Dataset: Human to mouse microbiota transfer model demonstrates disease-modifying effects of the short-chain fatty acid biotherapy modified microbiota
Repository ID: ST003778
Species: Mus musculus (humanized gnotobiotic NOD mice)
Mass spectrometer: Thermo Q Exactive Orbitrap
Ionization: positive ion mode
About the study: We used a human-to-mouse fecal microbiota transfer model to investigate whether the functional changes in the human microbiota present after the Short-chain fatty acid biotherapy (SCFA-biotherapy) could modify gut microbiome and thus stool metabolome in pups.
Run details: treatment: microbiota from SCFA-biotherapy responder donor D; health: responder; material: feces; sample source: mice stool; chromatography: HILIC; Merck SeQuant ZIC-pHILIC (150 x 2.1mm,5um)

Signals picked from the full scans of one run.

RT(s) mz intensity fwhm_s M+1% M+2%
192 608.4677 9.9e6 19 45 -
192 569.4771 7.4e6 26 - -
192 680.4751 7.2e6 14 49 11
193 490.4265 1.6e7 19 33 7
200 429.3733 1.1e7 24 34 6
200 497.3243 7.1e6 25 28 -
200 420.3121 2.9e7 32 30 -
201 495.3090 1.7e7 33 28 -
203 535.2712 6.2e6 43 43 -
204 469.2935 6.9e6 31 - -
205 372.3112 6.4e7 36 25 -
205 355.2847 3.2e7 35 23 -
205 337.2740 7.3e6 36 - -
209 217.1592 5.2e7 21 16 -
209 299.2587 2.1e7 41 20 -
209 370.2956 1.2e7 35 24 -
209 318.3008 1.1e7 19 20 -
209 263.2374 1.0e7 45 - -
209 314.2693 9.7e6 18 20 -
210 282.2796 3.4e7 75 20 -
210 316.2850 1.9e7 23 20 -
210 353.2690 1.7e7 43 23 -
210 283.2636 1.2e7 15 20 -
210 295.2272 1.9e7 24 - -
213 277.2167 1.6e7 24 18 -
213 393.2863 8.9e6 51 - -
213 293.2116 7.6e6 25 - -
213 695.3078 7.0e6 55 50 -
214 235.1698 2.4e7 20 18 -
214 324.2900 1.3e7 63 24 -
214 488.2761 7.7e6 25 31 -
214 398.2004 7.4e6 17 - -
214 280.2359 7.1e6 29 - -
214 351.2531 6.8e6 47 23 -
217 279.2324 3.5e7 32 - -
217 215.1435 1.5e7 17 - -
217 330.2647 7.8e6 24 - -
217 378.1738 7.4e6 17 25 -
217 432.2388 7.3e6 49 - -
217 413.2107 6.6e6 16 - -
220 364.1582 6.9e6 16 22 -
220 315.2534 7.4e7 18 21 -
220 297.2429 5.2e7 24 - -
221 396.1844 1.9e7 16 - -
221 332.2800 1.8e7 16 19 -
221 280.2639 7.1e6 71 - -
222 233.1540 1.6e7 24 15 -
223 490.2917 3.7e7 22 29 6
223 298.2464 9.9e6 23 - -
225 317.2696 2.0e7 21 - -
226 281.2483 1.5e7 36 19 -
237 207.1596 1.3e8 19 11 -
237 151.0968 8.0e6 19 - -
238 224.1861 6.7e7 20 14 2
239 585.2922 7.7e6 46 - -
240 397.1795 1.6e7 39 21 -
240 288.2902 6.6e6 52 - -
241 520.3386 1.0e7 44 - -
241 522.3559 6.3e6 50 - -
243 478.2933 6.3e6 43 - -
245 496.3410 1.4e7 48 - -
245 455.2975 1.0e7 46 - -
251 454.2936 4.9e7 46 - -
252 441.3731 8.8e6 68 - -
253 440.2779 6.8e7 41 - -
258 651.3610 1.2e7 33 36 8
260 426.2628 1.7e7 33 - -
260 441.2814 1.7e7 39 19 -
260 457.3681 6.6e6 51 31 -
261 410.3272 6.7e6 33 - -
263 595.3494 3.9e7 26 36 9
268 593.3342 6.8e7 25 37 -
268 591.3188 2.5e7 24 38 -
274 533.3288 1.6e7 26 30 -
276 231.1708 6.4e6 8 11 13
280 452.3127 6.5e6 6 15 -
289 245.1864 1.3e7 9 14 -
290 426.3222 1.6e7 8 29 -
291 362.2542 2.1e7 7 22 -
291 277.1290 9.4e6 6 - -
291 291.1959 6.7e6 8 16 -
292 639.3245 1.7e7 7 36 9
292 309.2066 9.4e6 19 27 -
292 549.2909 6.7e6 7 - -
294 556.2990 9.7e6 8 39 -
295 351.1553 1.0e7 10 18 -
295 613.2829 1.3e7 15 33 13
296 297.1447 1.8e7 12 17 -
296 373.2337 1.2e7 19 21 -
296 231.1708 1.1e7 13 17 -
296 355.1867 1.0e7 17 20 -
306 349.1519 1.8e7 24 19 -
308 238.0715 1.0e7 29 15 -
310 269.1751 1.4e7 18 16 -
314 254.1503 7.1e6 21 - -
316 311.1605 9.5e6 26 - -
324 193.1229 7.0e6 47 - -
330 457.3682 1.4e7 50 - -
334 441.3733 1.5e7 53 - -
341 293.0635 1.1e7 42 15 -
344 473.3630 6.1e6 40 35 -
355 253.0711 1.0e7 35 11 -
356 184.0610 1.1e7 10 9 -
356 231.1707 1.1e7 6 12 -
356 271.0606 5.0e7 69 17 -
357 272.1130 1.1e7 35 - -
357 400.1391 8.6e6 10 20 -
357 255.0855 6.9e6 43 - -
357 241.0711 6.6e6 25 - -
357 240.1235 6.3e6 17 - -
358 351.1543 8.5e6 9 14 -
358 380.1339 8.0e6 9 17 -
359 297.1443 1.7e7 9 17 -
359 114.0915 1.2e7 17 - -
359 195.1232 1.0e7 5 - -
359 355.1863 7.2e6 7 16 -
361 211.1334 1.2e7 83 - -
361 279.1358 7.2e6 15 - -
362 219.0868 2.5e7 21 12 4
363 238.0714 8.4e6 18 14 -
364 349.1524 7.4e6 23 - -
365 254.1502 9.4e6 17 - -
369 312.1076 9.1e6 30 - -
370 271.0815 1.9e8 31 14 2
370 288.1081 5.1e7 32 14 -
370 256.0689 2.3e7 36 - -
371 127.0390 8.9e6 35 - -
374 255.0655 1.3e8 50 - -
375 100.0758 1.5e8 64 - -
375 293.0634 2.7e7 60 13 -
376 224.1034 7.2e6 74 - -
376 142.0866 6.5e6 78 - -
376 227.1028 6.3e6 82 10 -
379 212.0950 1.0e7 119 - -
380 101.0792 9.8e6 61 - -
384 118.0864 1.1e7 80 - -
386 123.0555 7.2e7 77 - -
405 160.0972 3.6e7 76 - -
415 273.0979 9.7e6 66 - -
430 124.0395 6.2e6 44 - -
451 340.2600 3.0e7 12 39 -
452 533.3274 6.7e6 9 29 -
453 595.3488 6.7e6 7 32 -
455 288.1083 5.0e7 9 13 -
455 470.3710 2.8e7 8 27 5
455 593.3341 1.5e7 11 34 -
455 387.2495 6.4e6 9 23 -
456 271.0817 1.6e8 9 12 2
456 453.3443 1.4e8 8 27 5
456 679.5118 7.0e7 8 45 10
456 227.1759 4.2e7 6 14 -
456 696.5384 1.0e7 8 43 -
456 475.3261 8.7e6 6 27 -
456 219.0869 6.6e6 9 - -
457 309.0873 1.7e7 8 - -
458 613.2831 3.5e7 9 31 13
458 496.3405 6.8e6 7 - -
459 454.2943 2.9e7 5 22 -
459 236.0925 1.1e7 8 - -
459 127.0390 7.0e6 10 - -
459 322.1429 6.2e6 5 - -
460 123.0556 2.0e8 5 6 -
460 160.0973 1.3e8 5 8 -
460 440.2781 4.7e7 5 24 -
460 303.1343 2.4e7 6 23 -
460 312.1082 1.7e7 6 - -
460 344.2801 1.6e7 5 18 -
460 240.1236 1.6e7 36 - -
460 235.1195 1.5e7 5 - -
460 142.0867 1.4e7 5 - -
460 426.2625 1.2e7 5 20 -
460 382.1491 1.2e7 6 24 -
460 281.1499 9.1e6 12 - -
460 342.1541 8.5e6 16 - -
460 294.0977 8.0e6 6 - -
460 310.1475 7.6e6 6 - -
460 312.1423 7.5e6 6 - -
460 266.1251 7.2e6 5 - -
460 591.3183 7.1e6 11 33 -
460 155.0819 7.1e6 5 - -
460 260.1287 6.5e6 5 - -
460 338.1359 6.3e6 5 - -
461 349.1522 1.8e7 6 14 20
461 127.0505 1.6e7 7 - -
461 154.0979 1.3e7 5 - -
461 226.1080 1.2e7 14 - -
461 210.1132 9.0e6 7 - -
461 443.1617 7.8e6 5 - -
461 172.0974 7.1e6 9 - -
461 310.1289 6.4e6 8 - -
461 203.1396 1.9e7 9 10 -
461 246.1706 1.1e7 8 12 -
462 273.0976 4.5e7 9 11 3
462 334.1646 1.0e7 5 - -
462 193.1229 7.5e6 6 - -
462 225.1238 6.6e6 9 - -
462 258.1342 6.5e6 11 - -
463 211.1336 1.6e7 6 12 -
463 218.0930 9.5e6 10 14 -
463 271.0607 9.1e6 28 17 -
